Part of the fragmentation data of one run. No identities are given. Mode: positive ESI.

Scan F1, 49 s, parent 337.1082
337.106 | 100; 335.212 | 5; 335.131 | 10; 263.109 | 8; 248.014 | 18; 234.109 | 7; 217.102 | 7; 209.087 | 8; 205.099 | 6; 175.074 | 7; 120.080 | 7

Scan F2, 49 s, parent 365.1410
347.039 | 63; 339.221 | 57; 337.155 | 71; 328.033 | 54; 295.228 | 66; 293.925 | 54; 291.042 | 63; 249.064 | 63; 243.098 | 100; 218.896 | 71; 207.076 | 54; 205.096 | 63; 188.071 | 54; 180.092 | 60; 162.969 | 60; 161.091 | 74; 132.082 | 71; 130.163 | 63; 122.062 | 57

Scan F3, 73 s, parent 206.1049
190.076 | 4; 189.072 | 11; 188.071 | 100; 160.094 | 5; 159.092 | 12; 147.062 | 5; 146.061 | 34; 144.079 | 5; 143.072 | 10; 142.067 | 5; 130.066 | 6; 118.064 | 6; 117.057 | 17; 115.054 | 11; 105.937 | 5; 91.053 | 4

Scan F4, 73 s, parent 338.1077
338.107 | 100; 336.214 | 15; 336.130 | 15; 331.206 | 13; 321.241 | 12; 320.757 | 14; 307.163 | 19; 294.041 | 13; 269.021 | 13; 232.097 | 12; 232.048 | 15; 188.147 | 12; 188.081 | 13; 183.094 | 19; 182.136 | 17; 181.084 | 23; 157.081 | 17; 151.097 | 12

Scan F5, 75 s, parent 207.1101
205.096 | 5; 196.108 | 4; 190.074 | 6; 189.074 | 19; 188.071 | 100; 184.122 | 5; 170.060 | 10; 167.091 | 4; 164.052 | 5; 159.092 | 12; 149.104 | 6; 147.070 | 5; 146.060 | 51; 144.076 | 11; 143.074 | 17; 142.064 | 8; 141.053 | 9; 140.049 | 4; 133.065 | 5; 132.081 | 14; 130.064 | 12; 128.049 | 5; 119.078 | 6; 118.065 | 25; 117.058 | 14; 116.057 | 4; 115.055 | 18; 96.087 | 4

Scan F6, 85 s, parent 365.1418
346.214 | 79; 343.895 | 100; 329.284 | 86; 317.001 | 66; 315.894 | 93; 285.267 | 66; 223.096 | 86; 215.028 | 72; 214.023 | 100; 180.223 | 83; 119.037 | 79

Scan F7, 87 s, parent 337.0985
335.121 | 100; 253.103 | 59; 206.116 | 56; 166.090 | 79; 137.085 | 68

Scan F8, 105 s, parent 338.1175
333.177 | 91; 323.233 | 91; 287.067 | 96; 280.123 | 91; 269.873 | 100; 267.130 | 87; 239.072 | 87; 195.068 | 83

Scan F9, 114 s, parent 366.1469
333.025 | 79; 302.152 | 64; 273.063 | 58; 220.083 | 58; 192.999 | 64; 164.975 | 70; 137.057 | 100; 134.096 | 64

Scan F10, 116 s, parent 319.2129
317.213 | 5; 301.071 | 5; 261.776 | 5; 251.095 | 6; 249.174 | 5; 227.117 | 7; 195.171 | 6; 189.034 | 5; 185.086 | 6; 173.104 | 6; 172.102 | 16; 171.099 | 100; 150.064 | 6; 147.041 | 5; 130.143 | 6; 116.920 | 5

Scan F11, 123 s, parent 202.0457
202.043 | 100; 198.134 | 4; 196.058 | 3; 188.072 | 3; 176.976 | 4; 175.032 | 16; 156.141 | 3; 155.017 | 6; 149.061 | 4; 146.966 | 3; 144.999 | 3; 144.059 | 4; 143.993 | 4; 139.068 | 3; 132.065 | 7; 131.973 | 4; 131.059 | 15; 118.056 | 4; 115.983 | 4; 114.951 | 4; 111.081 | 4; 104.044 | 3; 103.035 | 4; 91.051 | 6

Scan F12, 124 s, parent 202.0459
202.042 | 100; 200.211 | 3; 187.092 | 2; 186.121 | 3; 183.105 | 2; 182.093 | 2; 176.034 | 2; 175.032 | 5; 167.070 | 3; 165.131 | 2; 163.941 | 2; 159.054 | 3; 158.969 | 2; 156.081 | 2; 156.019 | 2; 155.017 | 7; 151.109 | 2; 147.084 | 2; 143.059 | 4; 135.943 | 1; 131.058 | 14; 115.979 | 2; 93.073 | 2; 93.059 | 2; 91.053 | 4

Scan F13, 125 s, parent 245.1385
245.137 | 100; 243.129 | 5; 219.070 | 6; 217.066 | 6; 197.125 | 12; 191.145 | 8; 187.095 | 5; 167.107 | 6; 151.151 | 6; 149.933 | 6; 144.067 | 6; 133.108 | 6; 132.104 | 6; 132.030 | 6; 114.066 | 6; 105.034 | 6

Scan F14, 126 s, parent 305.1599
305.157 | 100; 287.129 | 6; 273.111 | 6; 264.162 | 6; 263.911 | 8; 259.052 | 7; 254.883 | 6; 247.049 | 7; 221.031 | 6; 208.154 | 6; 205.093 | 12; 188.079 | 6; 141.087 | 6; 138.063 | 6; 137.059 | 37; 125.059 | 6; 123.040 | 10; 122.039 | 5; 122.022 | 8; 114.985 | 6; 109.024 | 6; 94.040 | 14

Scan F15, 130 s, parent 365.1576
363.163 | 31; 268.076 | 37; 243.107 | 67; 239.106 | 44; 211.980 | 38; 200.129 | 38; 187.096 | 37; 167.071 | 100; 146.068 | 44; 141.113 | 48; 133.083 | 48; 130.066 | 40; 129.075 | 44

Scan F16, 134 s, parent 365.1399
365.137 | 100; 363.205 | 12; 363.157 | 27; 345.130 | 7; 318.095 | 7; 301.106 | 7; 263.083 | 7; 247.138 | 10; 243.095 | 12; 232.112 | 9; 169.078 | 8; 167.072 | 15; 123.042 | 9

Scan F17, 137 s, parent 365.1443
363.235 | 41; 363.160 | 100; 357.871 | 41; 349.239 | 43; 323.157 | 39; 311.109 | 43; 273.201 | 55; 252.101 | 49; 241.068 | 43; 231.107 | 41; 210.106 | 41; 205.104 | 39; 195.096 | 39; 149.063 | 43; 148.048 | 45; 124.049 | 41; 120.082 | 51

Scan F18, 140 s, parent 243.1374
241.142 | 15; 227.126 | 7; 227.060 | 7; 225.125 | 8; 221.019 | 8; 205.121 | 8; 199.140 | 8; 198.129 | 7; 197.129 | 100; 195.023 | 7; 179.897 | 8; 179.018 | 7; 172.122 | 8; 172.062 | 7; 167.070 | 7; 165.057 | 9; 165.003 | 7; 158.956 | 7; 152.113 | 9; 151.116 | 7; 141.066 | 8; 133.104 | 17; 132.102 | 62; 123.079 | 7; 117.090 | 7; 86.100 | 8

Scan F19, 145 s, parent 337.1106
337.106 | 100; 335.223 | 4; 335.126 | 5; 322.245 | 5; 321.312 | 6; 319.177 | 6; 311.064 | 5; 293.180 | 4; 292.995 | 5; 281.098 | 6; 279.165 | 5; 278.196 | 5; 277.119 | 5; 270.958 | 6; 267.191 | 5; 266.049 | 5; 265.153 | 5; 260.998 | 5; 227.177 | 5; 209.990 | 5; 197.081 | 5; 193.080 | 11; 191.027 | 5; 189.122 | 5; 151.094 | 5; 149.058 | 6; 120.086 | 6

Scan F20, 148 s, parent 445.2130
335.962 | 5; 266.146 | 16; 265.144 | 100; 247.133 | 15; 236.128 | 5; 218.126 | 5; 217.125 | 12; 167.107 | 5; 147.080 | 7; 133.064 | 5

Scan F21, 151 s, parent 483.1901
481.284 | 47; 480.669 | 100; 463.169 | 45; 451.164 | 43; 433.147 | 51; 418.131 | 47; 414.162 | 47; 410.116 | 51; 406.172 | 53; 397.119 | 60; 389.965 | 47; 361.222 | 51; 350.176 | 45; 341.105 | 51; 332.096 | 51; 289.057 | 49; 285.112 | 55; 275.074 | 45; 273.106 | 47; 256.078 | 43; 247.122 | 43; 239.174 | 49; 202.069 | 55; 195.120 | 53; 193.074 | 45; 184.084 | 43; 180.100 | 53; 166.081 | 49; 161.058 | 47; 137.060 | 70; 135.028 | 47; 125.098 | 49; 122.035 | 68; 121.080 | 47; 116.038 | 43; 102.054 | 51

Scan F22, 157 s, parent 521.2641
521.258 | 100; 519.180 | 7; 513.524 | 7; 507.478 | 12; 492.153 | 7; 475.145 | 13; 473.153 | 7; 442.465 | 9; 419.103 | 8; 403.037 | 7; 387.194 | 8; 386.662 | 8; 373.069 | 8; 365.132 | 7; 341.142 | 8; 321.123 | 7; 316.993 | 8; 304.132 | 7; 284.150 | 7; 278.156 | 7; 271.168 | 7; 261.088 | 9; 259.138 | 7; 257.141 | 16; 256.091 | 9; 227.078 | 8; 223.111 | 8; 220.089 | 7; 199.174 | 9; 193.090 | 7; 188.073 | 8; 183.057 | 7; 177.015 | 8; 175.127 | 8; 123.048 | 8; 113.091 | 8

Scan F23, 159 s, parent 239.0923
239.089 | 100; 237.105 | 5; 223.131 | 5; 220.142 | 5; 219.211 | 5; 219.108 | 9; 206.030 | 5; 203.110 | 5; 199.095 | 5; 188.081 | 5; 187.074 | 5; 181.083 | 4; 175.975 | 6; 171.140 | 5; 166.093 | 5; 165.093 | 5; 163.078 | 8; 161.134 | 5; 161.097 | 6; 137.100 | 5; 134.827 | 7; 132.044 | 6; 128.081 | 5; 128.053 | 6; 124.987 | 5; 124.122 | 5; 105.032 | 5; 103.990 | 5; 100.034 | 6; 97.113 | 6; 97.099 | 11; 95.086 | 6

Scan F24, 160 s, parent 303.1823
294.157 | 100; 283.072 | 85; 278.024 | 85; 270.149 | 65; 270.092 | 81; 269.142 | 85; 263.073 | 77; 261.097 | 77; 260.061 | 85; 240.091 | 73; 227.132 | 81; 207.139 | 81; 188.974 | 73; 178.978 | 73; 143.111 | 81; 129.070 | 88; 118.062 | 73; 111.049 | 85

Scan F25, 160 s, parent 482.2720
482.267 | 100; 479.225 | 14; 407.672 | 23; 404.139 | 22; 400.148 | 22; 391.242 | 23; 389.843 | 24; 388.177 | 20; 383.171 | 22; 367.057 | 24; 339.170 | 22; 323.873 | 27; 321.109 | 20; 311.162 | 24; 303.148 | 20; 297.758 | 20; 285.287 | 23; 269.112 | 24; 268.164 | 23; 267.156 | 65; 265.139 | 18; 239.088 | 19; 219.098 | 26; 167.068 | 22; 144.057 | 22; 140.045 | 26

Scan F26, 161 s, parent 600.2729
582.527 | 8; 494.864 | 8; 366.154 | 6; 365.131 | 13; 340.141 | 8; 337.082 | 7; 319.085 | 8; 303.103 | 8; 283.139 | 8; 268.123 | 9; 267.123 | 50; 265.109 | 8; 263.122 | 8; 263.087 | 8; 252.132 | 9; 251.123 | 10; 250.118 | 11; 249.113 | 100; 234.086 | 9; 231.101 | 18; 221.114 | 8; 215.057 | 9; 207.102 | 8; 206.090 | 9; 204.080 | 8; 191.071 | 8; 190.063 | 8; 189.097 | 10; 188.087 | 8; 172.049 | 8; 161.094 | 8; 159.076 | 9; 146.064 | 8; 140.041 | 8; 129.074 | 14

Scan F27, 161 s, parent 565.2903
563.136 | 100; 545.317 | 41; 384.180 | 39; 365.128 | 65; 359.079 | 39; 338.079 | 39; 337.152 | 37; 337.105 | 39; 329.727 | 51; 307.143 | 37; 303.110 | 41; 291.031 | 37; 290.167 | 53; 253.150 | 45; 249.102 | 39; 239.088 | 33; 227.090 | 49; 220.110 | 39; 183.119 | 37; 110.976 | 47; 105.034 | 43; 96.958 | 49

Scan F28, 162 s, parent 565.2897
565.281 | 100; 559.562 | 4; 559.265 | 4; 559.199 | 5; 557.766 | 4; 471.162 | 3; 451.355 | 4; 447.107 | 3; 434.717 | 4; 405.904 | 3; 390.181 | 4; 389.121 | 3; 387.135 | 3; 366.137 | 4; 365.128 | 3; 338.104 | 5; 329.154 | 4; 321.127 | 4; 321.020 | 4; 313.180 | 4; 288.071 | 3; 287.154 | 4; 282.283 | 4; 278.060 | 4; 267.119 | 4; 251.133 | 4; 230.108 | 3; 209.032 | 4; 204.086 | 3; 192.100 | 3; 175.119 | 3; 171.096 | 3; 169.099 | 3; 153.046 | 3; 114.061 | 3; 102.034 | 3

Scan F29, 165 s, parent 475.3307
475.326 | 100; 472.168 | 6; 460.695 | 5; 457.307 | 6; 455.352 | 9; 419.148 | 8; 407.166 | 5; 403.012 | 5; 379.115 | 7; 369.136 | 6; 363.083 | 6; 329.236 | 6; 279.089 | 7; 276.990 | 6; 275.097 | 7; 260.138 | 6; 251.088 | 6; 243.082 | 7; 239.121 | 5; 233.082 | 5; 210.994 | 5; 207.142 | 5; 199.036 | 6; 188.144 | 6; 144.097 | 7; 115.085 | 5

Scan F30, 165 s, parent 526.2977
526.293 | 100; 524.112 | 10; 523.124 | 10; 523.052 | 10; 450.822 | 10; 438.260 | 10; 433.445 | 19; 398.658 | 14; 321.198 | 10; 284.143 | 21; 283.153 | 9; 281.133 | 26; 281.078 | 11; 272.167 | 10; 267.150 | 9; 266.117 | 11; 265.140 | 12; 260.160 | 11; 253.083 | 11; 197.092 | 10; 187.068 | 10; 103.943 | 10

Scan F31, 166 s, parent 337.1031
337.105 | 100; 335.119 | 5; 317.167 | 7; 312.082 | 7; 310.034 | 8; 305.281 | 6; 294.065 | 7; 288.138 | 4; 283.152 | 6; 279.856 | 6; 255.169 | 6; 233.055 | 6; 205.096 | 7; 204.959 | 6; 201.002 | 8; 189.116 | 6; 163.988 | 7; 107.045 | 6; 93.048 | 6

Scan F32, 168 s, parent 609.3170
607.663 | 56; 607.222 | 47; 595.817 | 53; 594.716 | 51; 593.044 | 51; 543.913 | 44; 529.126 | 44; 422.170 | 44; 413.736 | 51; 405.739 | 51; 370.088 | 44; 365.131 | 93; 349.066 | 47; 337.103 | 84; 312.029 | 51; 307.148 | 62; 305.124 | 47; 297.165 | 47; 287.058 | 51; 283.153 | 42; 281.145 | 44; 267.155 | 49; 246.132 | 42; 213.055 | 44; 207.045 | 53; 204.092 | 44; 185.040 | 42; 182.053 | 49; 181.047 | 56; 174.105 | 42; 170.057 | 42; 167.070 | 100; 141.052 | 42; 112.085 | 42; 107.043 | 49; 105.030 | 42

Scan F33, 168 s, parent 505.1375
505.133 | 100; 503.253 | 5; 502.124 | 5; 490.029 | 6; 411.236 | 7; 366.714 | 7; 365.134 | 5; 328.198 | 5; 326.095 | 8; 289.017 | 6; 280.020 | 7; 279.075 | 6; 267.081 | 5; 247.088 | 4; 246.150 | 5; 243.128 | 6; 187.970 | 6; 185.016 | 5; 181.059 | 5; 151.875 | 5; 137.062 | 7; 132.103 | 6; 120.086 | 5

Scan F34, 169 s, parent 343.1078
341.269 | 9; 341.100 | 14; 327.237 | 8; 325.088 | 30; 309.219 | 9; 309.166 | 8; 291.099 | 9; 287.080 | 10; 272.079 | 9; 271.109 | 8; 270.065 | 9; 267.117 | 9; 254.176 | 9; 239.137 | 9; 217.085 | 10; 207.136 | 10; 199.056 | 24; 187.076 | 11; 181.083 | 10; 181.050 | 100; 164.080 | 15; 163.076 | 79; 156.074 | 8; 153.059 | 9; 143.109 | 10; 141.047 | 10; 140.051 | 9; 137.024 | 10; 132.085 | 9; 127.044 | 8; 123.048 | 8; 119.056 | 8; 105.073 | 9; 105.034 | 19; 100.078 | 9; 97.029 | 8

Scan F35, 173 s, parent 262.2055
247.079 | 6; 235.059 | 9; 227.163 | 14; 219.095 | 8; 184.101 | 9; 182.107 | 100; 154.077 | 13; 149.048 | 5; 129.024 | 9; 127.113 | 6; 113.029 | 7; 111.013 | 6

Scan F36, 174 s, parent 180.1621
175.061 | 5; 164.134 | 9; 163.132 | 100; 163.027 | 14; 154.075 | 22; 145.017 | 6; 128.060 | 8; 128.008 | 4; 126.045 | 5; 125.036 | 7; 119.054 | 19; 107.070 | 40; 101.096 | 16

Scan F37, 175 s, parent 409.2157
387.660 | 8; 384.266 | 13; 365.216 | 9; 363.209 | 11; 335.110 | 8; 325.130 | 10; 313.055 | 9; 306.122 | 10; 267.097 | 10; 266.097 | 9; 265.093 | 23; 259.065 | 8; 249.117 | 8; 249.090 | 9; 248.086 | 15; 247.086 | 100; 243.169 | 8; 225.257 | 9; 223.138 | 10; 219.092 | 8; 217.050 | 9; 213.044 | 9; 193.071 | 15; 191.981 | 11; 185.115 | 16; 175.064 | 18; 159.029 | 8; 159.001 | 9; 157.052 | 11; 149.046 | 19; 139.059 | 11; 131.040 | 5; 129.023 | 10; 113.030 | 8; 111.014 | 15

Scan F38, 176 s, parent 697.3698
697.364 | 100; 695.728 | 3; 695.020 | 3; 694.410 | 6; 693.406 | 7; 612.215 | 3; 609.581 | 3; 608.404 | 2; 594.978 | 3; 552.058 | 2; 547.638 | 2; 513.097 | 3; 512.174 | 2; 479.746 | 2; 398.127 | 3; 374.207 | 2; 353.148 | 3; 351.182 | 2; 349.195 | 2; 333.003 | 3; 285.183 | 2; 277.090 | 2; 267.149 | 4; 249.051 | 2; 242.088 | 3; 230.977 | 2; 227.060 | 2; 225.024 | 2; 201.084 | 3; 177.053 | 3; 169.099 | 2; 136.077 | 2; 133.092 | 3; 117.069 | 3; 101.055 | 2; 99.040 | 3

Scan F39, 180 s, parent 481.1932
433.163 | 15; 422.160 | 12; 421.164 | 17; 401.693 | 7; 394.106 | 8; 383.193 | 7; 354.101 | 9; 336.210 | 7; 315.119 | 9; 309.110 | 9; 298.115 | 9; 297.110 | 22; 285.113 | 28; 269.116 | 8; 267.149 | 7; 265.084 | 13; 264.079 | 6; 247.091 | 6; 225.086 | 9; 222.067 | 14; 221.065 | 10; 215.031 | 6; 211.075 | 6; 210.071 | 10; 209.093 | 8; 209.047 | 7; 207.077 | 7; 205.058 | 7; 204.973 | 7; 202.142 | 7; 194.073 | 14; 193.062 | 8; 179.085 | 6; 155.081 | 7; 138.064 | 25; 137.060 | 100

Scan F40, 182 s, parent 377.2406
371.201 | 15; 360.707 | 6; 360.305 | 7; 360.208 | 7; 341.194 | 7; 341.135 | 6; 339.118 | 6; 338.006 | 6; 329.201 | 6; 319.114 | 6; 307.086 | 6; 295.228 | 6; 293.680 | 7; 285.119 | 7; 276.121 | 7; 264.133 | 7; 257.097 | 10; 248.144 | 8; 233.073 | 6; 222.114 | 7; 219.102 | 6; 191.120 | 7; 190.116 | 21; 189.112 | 100; 187.098 | 6; 172.107 | 8; 171.103 | 50; 156.109 | 6; 149.095 | 6; 149.060 | 6; 126.101 | 7; 125.096 | 26; 100.076 | 7; 97.100 | 7; 96.054 | 8; 91.051 | 6

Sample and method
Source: Homo sapiens
Mass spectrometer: maXis
Sample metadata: material: skin swab
Project: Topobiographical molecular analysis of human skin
